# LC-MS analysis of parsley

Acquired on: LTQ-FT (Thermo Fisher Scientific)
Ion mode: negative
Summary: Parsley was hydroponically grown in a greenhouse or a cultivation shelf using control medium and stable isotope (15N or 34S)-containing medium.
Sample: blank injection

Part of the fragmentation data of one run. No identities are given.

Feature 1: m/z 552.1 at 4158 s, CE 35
```text
1. 221.8; 999
2. 456.1; 833
3. 516.2; 285
4. 514.2; 223
5. 219.9; 128
6. 203.7; 95
7. 454.2; 78
8. 524.1; 69
9. 456.9; 55
10. 551.9; 50
11. 433.6; 44
12. 483.8; 40
13. 202.0; 37
14. 510.1; 37
```

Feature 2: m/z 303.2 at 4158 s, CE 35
```text
1. 285.2; 999
```

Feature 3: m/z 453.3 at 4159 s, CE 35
```text
1. 407.3; 999
2. 435.2; 203
3. 201.0; 130
4. 409.1; 53
5. 385.0; 40
6. 357.0; 24
7. 436.1; 23
8. 453.0; 22
9. 230.0; 20
10. 339.4; 20
```

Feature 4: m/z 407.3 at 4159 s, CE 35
```text
1. 389.3; 999
2. 311.0; 607
3. 361.2; 403
4. 343.3; 387
5. 293.0; 86
6. 371.1; 51
7. 390.0; 45
8. 312.1; 44
9. 329.3; 44
10. 345.2; 44
11. 360.6; 39
12. 251.4; 31
13. 307.2; 28
14. 325.5; 21
```

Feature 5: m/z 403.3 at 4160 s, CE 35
```text
1. 357.2; 999
2. 339.3; 726
3. 385.3; 355
4. 221.2; 174
5. 365.2; 114
6. 359.0; 103
7. 369.4; 100
8. 247.6; 96
9. 367.3; 86
10. 341.3; 64
11. 397.3; 64
12. 303.1; 60
13. 374.7; 59
14. 153.1; 57
```

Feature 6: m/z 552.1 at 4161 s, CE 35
```text
1. 456.2; 999
2. 221.8; 872
3. 203.9; 224
4. 514.3; 216
5. 515.8; 186
6. 516.5; 138
7. 454.4; 98
8. 220.0; 94
9. 534.4; 82
10. 505.9; 57
11. 455.3; 52
12. 368.1; 47
13. 480.0; 43
14. 489.5; 39
```

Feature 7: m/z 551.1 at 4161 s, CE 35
```text
1. 455.3; 999
2. 220.0; 398
3. 515.3; 320
4. 454.1; 225
5. 504.7; 176
6. 507.2; 168
7. 201.8; 158
8. 533.9; 132
9. 508.9; 95
10. 533.0; 93
11. 220.9; 90
12. 513.0; 86
13. 514.2; 70
14. 528.2; 69
```

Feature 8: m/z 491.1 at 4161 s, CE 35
```text
1. 454.3; 999
2. 455.3; 506
3. 445.5; 74
4. 444.9; 31
5. 452.2; 26
6. 456.5; 26
```

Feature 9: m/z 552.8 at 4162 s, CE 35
```text
1. 456.2; 999
2. 221.9; 672
3. 516.1; 186
4. 457.3; 155
5. 515.2; 151
6. 203.9; 123
7. 454.3; 98
8. 514.4; 72
9. 220.0; 66
10. 534.2; 65
11. 167.0; 53
12. 443.0; 52
13. 437.3; 44
14. 478.5; 38
```

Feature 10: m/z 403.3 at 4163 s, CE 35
```text
1. 357.2; 999
2. 339.3; 679
3. 385.5; 238
4. 384.9; 210
5. 359.2; 91
6. 335.1; 67
7. 367.4; 61
8. 373.2; 57
9. 290.3; 45
10. 395.2; 45
11. 332.0; 41
12. 125.9; 40
13. 173.3; 39
14. 368.1; 36
```

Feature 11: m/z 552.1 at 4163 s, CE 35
```text
1. 456.3; 999
2. 221.9; 540
3. 516.2; 251
4. 533.8; 152
5. 514.2; 84
6. 219.8; 72
7. 203.9; 72
8. 491.0; 59
9. 454.4; 58
10. 478.3; 54
11. 480.2; 46
12. 505.7; 35
13. 220.8; 32
14. 495.2; 32
```

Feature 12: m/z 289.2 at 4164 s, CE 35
```text
1. 271.2; 999
2. 273.2; 24
```

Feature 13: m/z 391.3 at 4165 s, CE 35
```text
1. 345.1; 999
2. 373.2; 267
3. 327.4; 169
4. 355.2; 79
5. 316.9; 58
6. 306.3; 51
7. 301.1; 51
8. 349.0; 48
9. 322.8; 47
10. 374.7; 46
11. 363.0; 36
12. 364.0; 33
13. 309.0; 32
14. 193.0; 32
```

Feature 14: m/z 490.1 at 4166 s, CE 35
```text
1. 454.3; 999
2. 444.3; 23
```

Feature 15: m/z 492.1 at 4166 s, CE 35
```text
1. 456.3; 999
2. 454.2; 500
3. 455.3; 407
4. 445.4; 131
5. 446.5; 37
6. 473.7; 26
```

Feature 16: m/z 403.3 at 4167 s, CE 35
```text
1. 357.2; 999
2. 339.3; 889
3. 385.1; 422
4. 359.0; 165
5. 367.5; 117
6. 305.2; 109
7. 393.9; 104
8. 331.3; 64
9. 275.0; 62
10. 343.2; 50
11. 341.6; 49
12. 332.2; 46
13. 247.1; 46
14. 299.3; 44
```

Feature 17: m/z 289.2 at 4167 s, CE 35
```text
1. 271.2; 999
2. 273.2; 35
```

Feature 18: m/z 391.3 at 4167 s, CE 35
```text
1. 345.3; 999
2. 327.3; 362
3. 373.1; 230
4. 347.0; 146
5. 355.1; 126
6. 329.5; 77
7. 311.3; 72
8. 305.2; 72
9. 344.6; 65
10. 299.5; 43
11. 181.2; 37
12. 317.0; 35
13. 363.0; 35
14. 370.9; 35
```

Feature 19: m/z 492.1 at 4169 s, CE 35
```text
1. 456.3; 999
2. 454.2; 365
3. 455.2; 323
4. 445.3; 85
5. 446.4; 39
```

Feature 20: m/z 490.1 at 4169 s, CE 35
```text
1. 454.2; 999
```

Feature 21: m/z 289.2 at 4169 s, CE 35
```text
1. 271.2; 999
2. 273.2; 26
```

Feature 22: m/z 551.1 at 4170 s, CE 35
```text
1. 455.2; 999
2. 219.9; 597
3. 515.2; 553
4. 454.3; 463
5. 533.2; 188
6. 505.1; 169
7. 221.0; 157
8. 367.4; 131
9. 513.3; 114
10. 441.3; 110
11. 377.2; 109
12. 501.5; 103
13. 202.0; 74
14. 411.5; 63
```

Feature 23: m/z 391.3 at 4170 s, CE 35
```text
1. 345.3; 999
2. 327.4; 308
3. 373.4; 268
4. 374.3; 69
5. 322.9; 68
6. 347.2; 65
7. 337.0; 49
8. 291.1; 45
9. 313.0; 44
10. 315.5; 43
11. 171.1; 37
12. 343.2; 33
13. 355.2; 33
14. 237.4; 31
```

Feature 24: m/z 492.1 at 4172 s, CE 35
```text
1. 456.3; 999
2. 454.3; 570
3. 455.2; 350
4. 445.3; 103
5. 446.4; 42
6. 473.6; 20
```

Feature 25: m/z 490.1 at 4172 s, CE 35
```text
1. 454.3; 999
2. 452.2; 31
```

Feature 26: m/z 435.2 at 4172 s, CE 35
```text
1. 388.6; 999
2. 389.3; 629
3. 416.8; 613
4. 400.3; 564
5. 366.8; 346
6. 353.3; 325
7. 131.0; 318
8. 371.2; 237
9. 391.5; 215
10. 305.3; 191
11. 217.2; 184
12. 335.1; 179
13. 399.2; 171
14. 393.3; 159
```

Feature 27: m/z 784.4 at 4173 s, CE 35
```text
1. 454.3; 999
2. 455.2; 330
3. 767.1; 138
4. 749.8; 90
5. 739.4; 82
6. 749.1; 80
7. 748.4; 75
8. 718.2; 61
9. 758.0; 48
10. 702.2; 42
11. 782.7; 40
12. 437.6; 40
13. 439.2; 40
14. 721.6; 39
```

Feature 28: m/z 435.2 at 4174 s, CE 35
```text
1. 389.4; 999
2. 391.1; 635
3. 399.1; 600
4. 425.7; 564
5. 353.4; 468
6. 400.2; 440
7. 184.6; 360
8. 367.2; 347
9. 417.0; 266
10. 321.4; 260
11. 209.1; 244
12. 337.5; 237
13. 285.4; 191
14. 279.6; 181
```

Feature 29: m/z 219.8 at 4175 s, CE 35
```text
1. 201.8; 999
2. 220.0; 72
3. 177.4; 49
4. 214.5; 43
5. 175.7; 42
6. 174.1; 31
7. 181.9; 23
```

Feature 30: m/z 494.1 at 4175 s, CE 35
```text
1. 456.3; 999
2. 457.4; 577
3. 458.3; 558
4. 455.2; 260
5. 475.3; 58
6. 448.2; 26
7. 476.1; 22
```

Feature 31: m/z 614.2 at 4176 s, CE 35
```text
1. 588.5; 999
2. 522.2; 858
3. 444.5; 679
4. 594.0; 562
5. 604.7; 556
6. 595.9; 526
7. 570.0; 524
8. 409.4; 476
9. 547.3; 407
10. 519.7; 368
11. 518.5; 331
12. 605.6; 320
13. 257.2; 317
14. 540.4; 301
```

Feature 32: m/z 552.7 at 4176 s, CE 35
```text
1. 221.9; 999
2. 456.4; 924
3. 516.3; 288
4. 457.4; 277
5. 514.5; 262
6. 455.8; 210
7. 203.8; 176
8. 222.9; 151
9. 454.1; 98
10. 506.8; 96
11. 219.8; 81
12. 506.0; 66
13. 485.4; 46
14. 204.8; 44
```

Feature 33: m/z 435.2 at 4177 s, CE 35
```text
1. 339.3; 999
2. 389.3; 824
3. 353.4; 550
4. 417.7; 541
5. 305.1; 288
6. 371.4; 261
7. 400.1; 257
8. 392.2; 194
9. 425.9; 192
10. 367.2; 158
11. 351.2; 152
12. 335.4; 136
13. 388.4; 130
14. 377.1; 112
```

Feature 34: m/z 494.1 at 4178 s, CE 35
```text
1. 456.3; 999
2. 458.2; 705
3. 455.3; 350
4. 457.3; 313
5. 476.0; 101
6. 448.5; 44
7. 447.6; 40
8. 398.2; 36
9. 479.4; 34
```

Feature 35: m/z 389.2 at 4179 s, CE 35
```text
1. 371.3; 999
2. 343.1; 212
3. 372.5; 152
4. 325.4; 108
5. 373.4; 102
6. 339.3; 89
7. 353.6; 81
8. 301.2; 80
9. 345.3; 77
10. 199.2; 75
11. 357.6; 65
12. 205.2; 52
13. 321.1; 39
14. 289.4; 38
```

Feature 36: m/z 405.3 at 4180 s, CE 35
```text
1. 359.3; 999
2. 341.4; 223
3. 387.4; 167
4. 386.7; 31
5. 308.8; 21
```

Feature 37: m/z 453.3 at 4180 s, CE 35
```text
1. 407.3; 999
2. 435.0; 97
3. 439.5; 45
4. 200.9; 42
```

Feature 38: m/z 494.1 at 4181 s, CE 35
```text
1. 456.2; 999
2. 457.3; 777
3. 458.3; 756
4. 455.3; 329
5. 475.4; 43
6. 448.3; 32
7. 479.4; 31
8. 450.8; 28
9. 447.6; 24
```

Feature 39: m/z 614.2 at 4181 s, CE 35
```text
1. 596.1; 999
2. 566.8; 301
3. 552.4; 278
4. 570.3; 235
5. 593.5; 233
6. 569.1; 217
7. 470.2; 165
8. 510.8; 150
9. 388.6; 149
10. 578.6; 132
11. 431.3; 131
12. 462.2; 122
13. 577.6; 114
14. 546.2; 95
```

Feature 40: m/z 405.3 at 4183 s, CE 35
```text
1. 359.2; 999
2. 341.3; 250
3. 387.2; 44
```

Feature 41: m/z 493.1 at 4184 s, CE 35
```text
1. 456.3; 999
2. 454.3; 518
3. 457.2; 495
4. 455.2; 276
5. 446.3; 49
6. 449.5; 33
7. 458.2; 33
8. 474.8; 28
```

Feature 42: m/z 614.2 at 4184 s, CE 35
```text
1. 595.9; 999
2. 586.8; 721
3. 570.3; 699
4. 568.1; 681
5. 485.7; 588
6. 577.9; 550
7. 518.3; 445
8. 554.6; 330
9. 562.0; 246
10. 283.4; 235
11. 588.0; 226
12. 404.5; 215
13. 571.5; 212
14. 360.1; 202
```

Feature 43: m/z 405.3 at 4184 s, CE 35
```text
1. 389.3; 999
2. 311.0; 517
3. 361.3; 478
4. 343.3; 452
5. 371.3; 56
6. 372.0; 55
7. 293.1; 42
8. 312.0; 40
9. 390.3; 24
10. 387.2; 23
11. 331.2; 22
```

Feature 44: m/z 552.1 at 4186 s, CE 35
```text
1. 456.3; 999
2. 221.7; 627
3. 516.2; 260
4. 533.8; 142
5. 203.7; 110
6. 514.4; 91
7. 508.0; 66
8. 219.8; 53
9. 543.6; 47
10. 506.1; 36
11. 201.9; 29
12. 497.3; 23
13. 453.1; 23
14. 507.1; 22
```

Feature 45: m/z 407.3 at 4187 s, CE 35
```text
1. 389.3; 999
2. 310.9; 799
3. 361.3; 668
4. 343.2; 279
5. 311.9; 120
6. 329.4; 102
7. 371.2; 67
8. 292.9; 67
9. 360.2; 47
10. 271.1; 41
11. 390.1; 41
12. 387.2; 24
13. 339.0; 24
14. 364.0; 21
```

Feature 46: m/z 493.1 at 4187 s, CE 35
```text
1. 456.3; 999
2. 454.2; 496
3. 457.3; 322
4. 455.5; 298
5. 446.5; 37
```

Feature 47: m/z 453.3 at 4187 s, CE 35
```text
1. 407.5; 999
2. 435.2; 57
3. 201.0; 30
```

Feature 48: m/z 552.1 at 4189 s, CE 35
```text
1. 456.3; 999
2. 221.8; 604
3. 516.3; 260
4. 454.9; 121
5. 514.2; 90
6. 534.1; 75
7. 506.0; 66
8. 475.1; 51
9. 203.7; 50
10. 219.9; 43
11. 453.8; 39
12. 380.4; 35
13. 523.9; 31
14. 412.2; 30
```

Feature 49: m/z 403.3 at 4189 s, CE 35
```text
1. 357.2; 999
2. 339.3; 908
3. 385.3; 434
4. 397.0; 211
5. 356.5; 175
6. 311.1; 109
7. 367.0; 101
8. 359.1; 72
9. 233.4; 70
10. 257.1; 52
11. 393.9; 49
12. 358.0; 41
13. 316.8; 39
14. 395.4; 39
```

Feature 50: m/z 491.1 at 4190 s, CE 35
```text
1. 454.3; 999
2. 455.3; 375
3. 445.3; 86
```

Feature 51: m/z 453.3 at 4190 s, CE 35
```text
1. 407.4; 999
2. 435.2; 71
3. 417.3; 63
4. 200.8; 48
5. 439.0; 42
6. 418.1; 36
7. 409.5; 22
```

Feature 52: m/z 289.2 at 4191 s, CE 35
```text
1. 271.3; 999
2. 273.3; 36
```

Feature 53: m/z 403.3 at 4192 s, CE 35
```text
1. 357.2; 999
2. 339.3; 570
3. 385.3; 229
4. 359.1; 60
5. 320.8; 57
6. 189.0; 54
7. 233.1; 52
8. 397.3; 44
9. 185.0; 40
10. 336.4; 37
11. 227.3; 35
12. 177.3; 32
13. 315.0; 29
14. 345.9; 24
```

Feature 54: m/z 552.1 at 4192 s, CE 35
```text
1. 456.3; 999
2. 221.9; 704
3. 514.3; 174
4. 515.9; 170
5. 203.9; 143
6. 534.2; 94
7. 516.5; 89
8. 454.4; 86
9. 455.1; 65
10. 506.1; 64
11. 219.8; 59
12. 542.7; 53
13. 166.9; 50
14. 502.9; 48
```

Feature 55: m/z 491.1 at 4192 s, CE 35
```text
1. 454.2; 999
2. 455.2; 434
3. 445.5; 97
4. 456.3; 32
5. 473.3; 26
6. 452.3; 23
```

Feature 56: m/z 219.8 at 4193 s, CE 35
```text
1. 201.8; 999
2. 219.8; 92
3. 172.7; 33
4. 185.2; 26
```

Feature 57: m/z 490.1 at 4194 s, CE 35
```text
1. 454.2; 999
2. 452.2; 22
3. 443.3; 21
```

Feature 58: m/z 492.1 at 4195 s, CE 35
```text
1. 456.4; 999
2. 454.2; 398
3. 455.3; 250
4. 445.5; 94
```

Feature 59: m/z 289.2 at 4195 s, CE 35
```text
1. 271.2; 999
2. 273.1; 29
```

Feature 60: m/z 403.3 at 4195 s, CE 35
```text
1. 357.2; 999
2. 339.3; 607
3. 385.5; 194
4. 387.4; 84
5. 384.7; 72
6. 358.8; 71
7. 229.3; 62
8. 261.0; 61
9. 275.0; 52
10. 393.1; 43
11. 307.3; 40
12. 274.0; 38
13. 290.9; 36
14. 348.2; 36
```
